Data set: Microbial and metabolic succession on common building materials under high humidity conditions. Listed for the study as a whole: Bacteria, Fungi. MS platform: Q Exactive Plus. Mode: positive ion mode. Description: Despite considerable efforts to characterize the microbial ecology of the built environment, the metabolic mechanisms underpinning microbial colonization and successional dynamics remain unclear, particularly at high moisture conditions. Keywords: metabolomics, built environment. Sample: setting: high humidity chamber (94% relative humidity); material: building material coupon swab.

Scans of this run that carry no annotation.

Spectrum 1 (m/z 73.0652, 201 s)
+ up to 10%: 59.1959	60.2642
++ 10 to 50%: 55.0549	56.0501
+++ over 50%: 73.0652

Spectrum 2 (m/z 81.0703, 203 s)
+ up to 10%: 53.0392	72.9196
+++ over 50%: 79.0547	81.0703

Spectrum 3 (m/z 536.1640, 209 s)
++ 10 to 50%: 167.0551	192.0654	225.0427	241.0918	281.0517
+++ over 50%: 73.0473	149.0445	221.0841	239.0936	299.0614

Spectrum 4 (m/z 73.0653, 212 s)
+ up to 10%: 56.0502	64.7175
++ 10 to 50%: 55.0549
+++ over 50%: 73.0654

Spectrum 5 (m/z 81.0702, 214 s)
+ up to 10%: 53.0393	63.9719
+++ over 50%: 79.0547	81.0704

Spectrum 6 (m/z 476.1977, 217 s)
++ 10 to 50%: 73.0473	167.0548	227.0219	281.0511	295.1012
+++ over 50%: 149.0446	221.0839	225.0423	239.0941	299.0608

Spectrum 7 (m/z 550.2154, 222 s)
++ 10 to 50%: 73.0473	167.0549	206.0805	227.0215	281.0500	299.0605
+++ over 50%: 149.0444	221.0838	225.0424	239.0942

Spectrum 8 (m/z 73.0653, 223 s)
+ up to 10%: 50.3609	51.7287	52.0862	56.0501	57.3732	59.9434	62.9363
++ 10 to 50%: 55.0549
+++ over 50%: 73.0654

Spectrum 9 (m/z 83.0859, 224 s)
++ 10 to 50%: 56.0500	71.0296
+++ over 50%: 55.0550

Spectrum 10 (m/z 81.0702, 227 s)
+ up to 10%: 53.0393	58.9084	71.0027
+++ over 50%: 79.0548	81.0704

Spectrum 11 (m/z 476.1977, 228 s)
++ 10 to 50%: 73.0473	91.0577	227.0217	281.0507
+++ over 50%: 149.0445	167.0549	221.0838	225.0423	239.0942	299.0608

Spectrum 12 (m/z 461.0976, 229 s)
+ up to 10%: 73.0472	149.0451	225.0427	282.1102
++ 10 to 50%: 309.1023	353.0902	359.0264
+++ over 50%: 281.1068

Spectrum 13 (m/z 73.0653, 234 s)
+ up to 10%: 58.0870	68.1375
++ 10 to 50%: 50.6381	55.0549	60.2641	67.0071
+++ over 50%: 73.0655

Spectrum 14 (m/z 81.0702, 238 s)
+ up to 10%: 53.0393
+++ over 50%: 79.0547	81.0703

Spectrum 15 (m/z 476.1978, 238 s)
++ 10 to 50%: 73.0474	167.0549	227.0217	281.0510	295.1017
+++ over 50%: 149.0445	221.0836	225.0424	239.0943	299.0605

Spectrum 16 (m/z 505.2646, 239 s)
+ up to 10%: 181.1054	210.1133	223.9075	279.1341	291.6901	395.9202	499.6669
++ 10 to 50%: 223.0642	251.0952
+++ over 50%: 180.1015

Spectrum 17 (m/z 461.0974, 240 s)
+ up to 10%: 73.0473	167.0555	225.0433	282.1125
++ 10 to 50%: 149.0446	309.1020	353.0909	359.0276
+++ over 50%: 281.1067

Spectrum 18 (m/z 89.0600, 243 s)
++ 10 to 50%: 61.0290	72.0814	89.0602
+++ over 50%: 72.0448

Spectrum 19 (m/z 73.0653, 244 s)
+ up to 10%: 51.2609	51.4938	60.2638	65.7226
++ 10 to 50%: 55.0549
+++ over 50%: 73.0654

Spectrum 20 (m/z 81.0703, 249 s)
+ up to 10%: 53.0393
+++ over 50%: 79.0546	81.0703

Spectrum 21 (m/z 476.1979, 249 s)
++ 10 to 50%: 73.0473	167.0551	227.0212	281.0512	295.1018
+++ over 50%: 149.0446	221.0839	225.0423	239.0945	299.0602

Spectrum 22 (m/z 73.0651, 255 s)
+ up to 10%: 56.0502
+++ over 50%: 55.0548	73.0652

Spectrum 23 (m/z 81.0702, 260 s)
+ up to 10%: 53.0393	74.0570
+++ over 50%: 79.0548	81.0704

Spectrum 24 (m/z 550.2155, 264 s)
++ 10 to 50%: 73.0473	149.0444	167.0547	206.0810	227.0221	281.0506	299.0605
+++ over 50%: 221.0835	225.0422	239.0940

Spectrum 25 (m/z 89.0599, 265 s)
+ up to 10%: 89.0602
++ 10 to 50%: 61.0289	72.0813
+++ over 50%: 72.0449

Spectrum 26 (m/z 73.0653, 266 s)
+ up to 10%: 55.2778	67.8699	68.6040
++ 10 to 50%: 51.4948	56.0499	63.9645	64.9298	70.7174
+++ over 50%: 55.0548	73.0653

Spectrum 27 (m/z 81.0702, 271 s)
+++ over 50%: 79.0546	81.0703

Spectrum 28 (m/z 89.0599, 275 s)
++ 10 to 50%: 61.0289	72.0813	89.0599
+++ over 50%: 72.0449

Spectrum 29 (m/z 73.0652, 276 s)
+ up to 10%: 56.9742
++ 10 to 50%: 55.0548	56.0501
+++ over 50%: 73.0653

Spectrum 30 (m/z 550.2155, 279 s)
+ up to 10%: 206.0812
++ 10 to 50%: 73.0472	167.0552	227.0220	281.0509	299.0609
+++ over 50%: 149.0445	221.0840	225.0420	239.0941

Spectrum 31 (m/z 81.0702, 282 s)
+++ over 50%: 79.0547	81.0703

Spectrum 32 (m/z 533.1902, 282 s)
++ 10 to 50%: 73.0473	167.0555	181.1051	192.0656	299.0618
+++ over 50%: 149.0443	180.1013	221.0836	225.0419	239.0943

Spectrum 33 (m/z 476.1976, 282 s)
++ 10 to 50%: 73.0474	167.0547	227.0210	281.0499	295.1029
+++ over 50%: 149.0443	221.0836	225.0416	239.0940	299.0605

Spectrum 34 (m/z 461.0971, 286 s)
+ up to 10%: 167.0555	225.0429	282.1104
++ 10 to 50%: 73.0472	149.0447	309.1019	353.0909	359.0248
+++ over 50%: 281.1067

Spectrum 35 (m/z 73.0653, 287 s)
+ up to 10%: 50.6395	51.4976	57.0342	58.9150
++ 10 to 50%: 55.0549	56.0502
+++ over 50%: 73.0654

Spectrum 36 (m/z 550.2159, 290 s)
++ 10 to 50%: 73.0473	167.0552	222.0852	227.0218	281.0510	299.0610
+++ over 50%: 149.0447	221.0840	225.0425	239.0943

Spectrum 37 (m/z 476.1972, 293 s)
++ 10 to 50%: 73.0472	91.0575	167.0550	227.0212	281.0504
+++ over 50%: 149.0444	221.0837	225.0421	239.0942	299.0610

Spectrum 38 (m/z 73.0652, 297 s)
+ up to 10%: 50.1399	53.1600	56.0501	57.7190	68.2875
++ 10 to 50%: 55.0549
+++ over 50%: 73.0653

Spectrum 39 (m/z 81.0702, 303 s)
+ up to 10%: 53.0393
+++ over 50%: 79.0547	81.0703

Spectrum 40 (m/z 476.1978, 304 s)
++ 10 to 50%: 73.0473	167.0554	227.0223	281.0504	295.1037
+++ over 50%: 149.0445	221.0837	225.0425	239.0943	299.0607

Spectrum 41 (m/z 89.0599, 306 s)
+ up to 10%: 89.0600
++ 10 to 50%: 61.0289	72.0812
+++ over 50%: 72.0449

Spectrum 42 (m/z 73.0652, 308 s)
+ up to 10%: 53.4192	57.0340	62.9855	63.4401
++ 10 to 50%: 55.0550	56.0501
+++ over 50%: 73.0654

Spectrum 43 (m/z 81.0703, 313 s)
+ up to 10%: 53.0393	73.9515
+++ over 50%: 79.0546	81.0703

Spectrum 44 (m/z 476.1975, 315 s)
++ 10 to 50%: 73.0473	167.0549	227.0221	281.0504	300.0633
+++ over 50%: 149.0444	221.0838	225.0423	239.0941	299.0602

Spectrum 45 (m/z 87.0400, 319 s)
++ 10 to 50%: 56.9653	59.0497
+++ over 50%: 69.0341	70.0656

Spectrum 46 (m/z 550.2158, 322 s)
+ up to 10%: 222.0861
++ 10 to 50%: 73.0472	167.0551	227.0208	281.0511	299.0607
+++ over 50%: 149.0444	221.0835	225.0425	239.0941

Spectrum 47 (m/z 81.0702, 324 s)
+ up to 10%: 53.0391
+++ over 50%: 79.0548	81.0703

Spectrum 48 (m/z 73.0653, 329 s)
+ up to 10%: 51.3612	56.0503	57.0339	61.5416
++ 10 to 50%: 55.0549
+++ over 50%: 73.0653

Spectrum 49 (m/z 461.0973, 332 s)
+ up to 10%: 167.0553	221.0843	225.0423	341.0163
++ 10 to 50%: 73.0474	149.0450	309.1037	353.0889	359.0281
+++ over 50%: 281.1068

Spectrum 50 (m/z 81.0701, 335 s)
+++ over 50%: 79.0547	81.0703

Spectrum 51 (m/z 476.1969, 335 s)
++ 10 to 50%: 73.0474	227.0225	281.0512	295.1030
+++ over 50%: 149.0446	167.0552	221.0838	225.0423	239.0941	299.0612

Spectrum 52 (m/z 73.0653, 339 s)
+ up to 10%: 51.4934	54.6186	56.0501
++ 10 to 50%: 55.0549
+++ over 50%: 73.0653

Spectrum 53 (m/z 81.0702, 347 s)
+ up to 10%: 72.9190
+++ over 50%: 79.0547	81.0704

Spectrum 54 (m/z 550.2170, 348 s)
+ up to 10%: 295.1035
++ 10 to 50%: 73.0474	167.0552	227.0221	281.0513	299.0614
+++ over 50%: 149.0446	221.0837	225.0420	239.0947

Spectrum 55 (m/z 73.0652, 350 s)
+ up to 10%: 56.9800	58.2296	61.4876	66.8191
++ 10 to 50%: 55.0548	56.0503
+++ over 50%: 73.0653

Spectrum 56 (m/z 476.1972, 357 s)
+ up to 10%: 300.0620
++ 10 to 50%: 73.0472	167.0554	227.0221	281.0517	299.0608
+++ over 50%: 149.0445	221.0841	225.0424	239.0941

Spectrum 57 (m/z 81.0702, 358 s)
+ up to 10%: 53.0392	59.9499
+++ over 50%: 79.0547	81.0704

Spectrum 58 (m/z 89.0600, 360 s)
+ up to 10%: 89.0603
++ 10 to 50%: 61.0290	72.0812
+++ over 50%: 72.0449

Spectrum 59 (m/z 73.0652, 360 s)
+ up to 10%: 54.5510	61.3074
++ 10 to 50%: 55.0549	56.0502
+++ over 50%: 73.0653

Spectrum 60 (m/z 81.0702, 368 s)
+ up to 10%: 53.0393
+++ over 50%: 79.0547	81.0703

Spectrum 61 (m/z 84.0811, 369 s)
+ up to 10%: 63.9707	67.0548	74.0076
++ 10 to 50%: 56.0502
+++ over 50%: 84.0811

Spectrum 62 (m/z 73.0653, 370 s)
+ up to 10%: 63.2330
++ 10 to 50%: 55.0549
+++ over 50%: 73.0654

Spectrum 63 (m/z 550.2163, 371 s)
+ up to 10%: 222.0870
++ 10 to 50%: 73.0473	167.0551	227.0224	281.0517	299.0608
+++ over 50%: 149.0444	221.0839	225.0425	239.0943

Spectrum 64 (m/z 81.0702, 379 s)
+ up to 10%: 53.0392
+++ over 50%: 79.0547	81.0703

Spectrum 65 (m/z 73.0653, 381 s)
+ up to 10%: 51.4876	61.1335	63.9290	69.8897
++ 10 to 50%: 55.0549	56.0502
+++ over 50%: 73.0654

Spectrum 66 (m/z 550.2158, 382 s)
++ 10 to 50%: 73.0472	167.0555	227.0221	240.0947	281.0515	299.0617
+++ over 50%: 149.0445	221.0837	225.0424	239.0944

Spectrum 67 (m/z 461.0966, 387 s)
+ up to 10%: 73.0473	149.0448	167.0553	282.1106	354.0949
++ 10 to 50%: 309.1027	353.0904
+++ over 50%: 281.1068

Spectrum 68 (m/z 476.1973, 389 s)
++ 10 to 50%: 73.0473	167.0548	227.0220	281.0508	295.1035
+++ over 50%: 149.0444	221.0841	225.0426	239.0942	299.0603

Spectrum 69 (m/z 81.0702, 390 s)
+ up to 10%: 60.9128	72.9212
+++ over 50%: 79.0547	81.0703

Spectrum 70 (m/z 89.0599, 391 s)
+ up to 10%: 60.8858	89.0600
++ 10 to 50%: 61.0290	72.0814
+++ over 50%: 72.0449

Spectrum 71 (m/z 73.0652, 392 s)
+ up to 10%: 53.4214	60.2643
++ 10 to 50%: 55.0548	56.0502	57.0342
+++ over 50%: 73.0652

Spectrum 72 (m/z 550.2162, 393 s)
++ 10 to 50%: 73.0472	167.0551	227.0227	240.0944	281.0502	299.0612
+++ over 50%: 149.0444	221.0836	225.0428	239.0942

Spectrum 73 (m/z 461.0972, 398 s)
+ up to 10%: 149.0448	359.0275
++ 10 to 50%: 282.1115	309.1016	353.0917
+++ over 50%: 281.1070

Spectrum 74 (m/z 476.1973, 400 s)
++ 10 to 50%: 73.0473	227.0223	281.0509	300.0624
+++ over 50%: 149.0442	167.0552	221.0837	225.0423	239.0945	299.0609

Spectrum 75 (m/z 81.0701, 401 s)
+ up to 10%: 53.0392
+++ over 50%: 79.0546	81.0702

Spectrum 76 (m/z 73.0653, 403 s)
+ up to 10%: 50.5340	50.6381	51.6799	56.8025	66.0721
++ 10 to 50%: 55.0549	56.0501
+++ over 50%: 73.0653

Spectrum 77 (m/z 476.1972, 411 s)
++ 10 to 50%: 73.0475	167.0545	227.0206	281.0513	300.0609
+++ over 50%: 149.0444	221.0832	225.0419	239.0945	299.0620

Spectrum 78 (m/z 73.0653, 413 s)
++ 10 to 50%: 51.9330	52.2368	56.0500	62.5630
+++ over 50%: 73.0653

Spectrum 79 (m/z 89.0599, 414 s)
+ up to 10%: 63.8572	81.3417
++ 10 to 50%: 61.0291	72.0812
+++ over 50%: 72.0449

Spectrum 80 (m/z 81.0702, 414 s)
+ up to 10%: 55.0483	66.0471
+++ over 50%: 79.0547	81.0703

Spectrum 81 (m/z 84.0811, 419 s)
++ 10 to 50%: 56.0502	67.0548
+++ over 50%: 84.0811

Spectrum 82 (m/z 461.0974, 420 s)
+ up to 10%: 73.0473	149.0444	225.0422	282.1104
++ 10 to 50%: 309.1020	353.0907	359.0267
+++ over 50%: 281.1067

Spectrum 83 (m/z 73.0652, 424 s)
+ up to 10%: 56.9721	60.9299	61.0765
++ 10 to 50%: 55.0548	56.0501
+++ over 50%: 73.0653

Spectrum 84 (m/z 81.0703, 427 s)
+ up to 10%: 52.0479	64.9389
+++ over 50%: 79.0548	81.0703

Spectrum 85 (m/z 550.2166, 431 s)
++ 10 to 50%: 73.0473	167.0551	227.0215	240.0972	281.0504	299.0609
+++ over 50%: 149.0445	221.0838	225.0426	239.0943

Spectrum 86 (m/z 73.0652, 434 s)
+ up to 10%: 57.2670	70.2999
++ 10 to 50%: 55.0550	60.2630
+++ over 50%: 73.0653

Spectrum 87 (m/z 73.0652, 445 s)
++ 10 to 50%: 55.0548
+++ over 50%: 73.0652

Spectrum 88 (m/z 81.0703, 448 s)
+ up to 10%: 53.0392
+++ over 50%: 79.0547	81.0703

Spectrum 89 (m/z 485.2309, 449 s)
+ up to 10%: 130.0495	234.0430	236.1728	356.1871
++ 10 to 50%: 188.0377	251.0693	267.1404
+++ over 50%: 122.0270	235.1688

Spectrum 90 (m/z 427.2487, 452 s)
++ 10 to 50%: 181.0877	208.1113	282.1136	324.1605	352.1866	354.1582
+++ over 50%: 196.1115	225.1379	351.1834	410.2217

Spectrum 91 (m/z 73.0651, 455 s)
+ up to 10%: 50.0628	54.1931	55.3463	56.9328	60.8771
++ 10 to 50%: 55.0549	56.0502
+++ over 50%: 73.0652

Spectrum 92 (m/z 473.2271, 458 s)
+ up to 10%: 234.1116	250.1428	333.1873
++ 10 to 50%: 332.1836	351.1975
+++ over 50%: 350.1940

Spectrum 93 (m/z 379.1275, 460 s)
++ 10 to 50%: 155.0488	210.0909	257.0992
+++ over 50%: 256.0961

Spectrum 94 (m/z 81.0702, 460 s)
+ up to 10%: 53.0391
+++ over 50%: 79.0547	81.0702

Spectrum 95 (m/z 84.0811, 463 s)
+ up to 10%: 58.9415	72.9181
++ 10 to 50%: 56.0501	67.0547
+++ over 50%: 84.0811

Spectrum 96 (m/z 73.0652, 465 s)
++ 10 to 50%: 50.6385	53.4180	55.0551	56.0502	68.9469
+++ over 50%: 73.0653

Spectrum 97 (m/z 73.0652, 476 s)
++ 10 to 50%: 51.4961	53.9037	57.1715	60.3606	62.8888	67.5351
+++ over 50%: 73.0652

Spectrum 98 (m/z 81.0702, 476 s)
+ up to 10%: 53.0391	69.0903
+++ over 50%: 79.0546	81.0702

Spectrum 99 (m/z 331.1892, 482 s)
++ 10 to 50%: 98.9844	203.1054	211.1109	231.1367	295.1520	313.1795
+++ over 50%: 91.0545	267.1734	285.1837	331.1883

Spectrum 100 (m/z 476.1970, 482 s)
++ 10 to 50%: 73.0472	167.0552	226.0430	227.0201	281.0516
+++ over 50%: 149.0444	221.0837	225.0419	239.0944	299.0605
